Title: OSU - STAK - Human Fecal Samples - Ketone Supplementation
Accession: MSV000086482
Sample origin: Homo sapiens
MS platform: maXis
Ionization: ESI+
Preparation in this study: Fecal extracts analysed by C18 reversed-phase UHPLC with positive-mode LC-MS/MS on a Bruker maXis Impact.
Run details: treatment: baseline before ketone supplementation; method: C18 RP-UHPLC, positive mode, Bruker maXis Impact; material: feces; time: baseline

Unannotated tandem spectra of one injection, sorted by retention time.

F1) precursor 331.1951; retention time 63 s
(105.034 17) | (149.060 100) | (150.063 12) | (186.123 8)

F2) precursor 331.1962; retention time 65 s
(105.033 24) | (106.038 4) | (123.082 5) | (129.102 4) | (149.060 100) | (150.065 13) | (153.979 3) | (155.086 6)

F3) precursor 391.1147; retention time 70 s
(86.096 7) | (101.069 3) | (106.028 18) | (124.039 100) | (125.041 5) | (129.069 4) | (149.022 7) | (185.069 5) | (195.090 4) | (212.100 4) | (229.063 15) | (268.086 3) | (391.115 19)

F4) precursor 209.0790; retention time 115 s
(92.047 6) | (116.050 13) | (134.059 18) | (135.065 4) | (144.046 25) | (148.040 7) | (149.041 4) | (151.112 4) | (162.055 100) | (163.059 11)

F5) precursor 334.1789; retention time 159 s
(84.082 5) | (105.032 33) | (110.072 9) | (120.082 15) | (146.097 11) | (149.059 100) | (150.063 15) | (162.066 5) | (163.038 6) | (163.071 5) | (193.107 5) | (198.091 5) | (202.096 12) | (204.111 13) | (220.109 8) | (223.109 6)

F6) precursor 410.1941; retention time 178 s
(110.072 2) | (120.077 2) | (122.071 3) | (123.080 22) | (136.077 2) | (172.089 2) | (232.112 2) | (243.088 100) | (244.091 16) | (245.091 2) | (257.103 3) | (288.122 100) | (289.126 17)

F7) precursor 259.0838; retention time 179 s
(122.070 5) | (143.061 6) | (157.064 11) | (170.067 6) | (172.088 6) | (187.051 5) | (189.067 34) | (204.077 5) | (216.078 100) | (217.077 7) | (222.184 7) | (231.092 9) | (240.199 10) | (243.119 5) | (259.083 48)

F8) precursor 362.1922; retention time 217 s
(89.061 74) | (105.032 29) | (123.044 100) | (130.068 28) | (133.087 54) | (137.060 27) | (149.060 55) | (155.014 30) | (163.075 74) | (165.053 25) | (180.103 31) | (206.122 34) | (207.052 24) | (225.104 30) | (238.109 21) | (243.086 81) | (251.075 21) | (288.120 68) | (301.110 25) | (302.103 21) | (359.684 25) | (362.190 62)

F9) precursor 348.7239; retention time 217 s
(80.054 4) | (89.059 16) | (103.040 5) | (103.052 7) | (121.064 4) | (123.044 66) | (124.048 6) | (131.050 14) | (133.091 5) | (145.065 5) | (149.059 25) | (157.100 4) | (159.118 4) | (163.075 7) | (165.054 12) | (177.054 4) | (180.106 5) | (211.109 4) | (243.088 100) | (244.092 16) | (288.125 44) | (289.123 4)

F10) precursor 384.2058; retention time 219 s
(89.060 33) | (90.063 5) | (131.069 4) | (133.086 17) | (144.076 6) | (163.029 2) | (177.113 13) | (180.103 4) | (193.066 2) | (207.052 7) | (233.066 4) | (243.086 3) | (251.079 5) | (252.091 3) | (258.137 4) | (260.128 3) | (261.130 2) | (359.682 2) | (381.197 4) | (381.701 6) | (382.201 2) | (384.205 100)

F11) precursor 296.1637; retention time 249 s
(96.080 14) | (110.060 38) | (124.076 100) | (125.082 41) | (126.089 5) | (136.076 31) | (164.070 38) | (180.102 11) | (211.123 39) | (212.129 14) | (224.132 7) | (225.139 21) | (226.144 6) | (239.154 9) | (265.134 5) | (269.130 16) | (270.137 17) | (271.144 14) | (283.145 19) | (284.149 7) | (285.161 64) | (286.162 12)

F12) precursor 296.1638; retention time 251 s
(96.082 8) | (110.060 42) | (111.064 5) | (124.076 100) | (125.083 37) | (126.088 7) | (136.075 27) | (149.059 9) | (164.071 33) | (180.102 8) | (211.124 43) | (212.129 10) | (224.132 7) | (225.140 18) | (239.156 6) | (269.130 16) | (270.135 15) | (271.143 11) | (283.144 17) | (284.151 5) | (285.161 49) | (286.163 10)
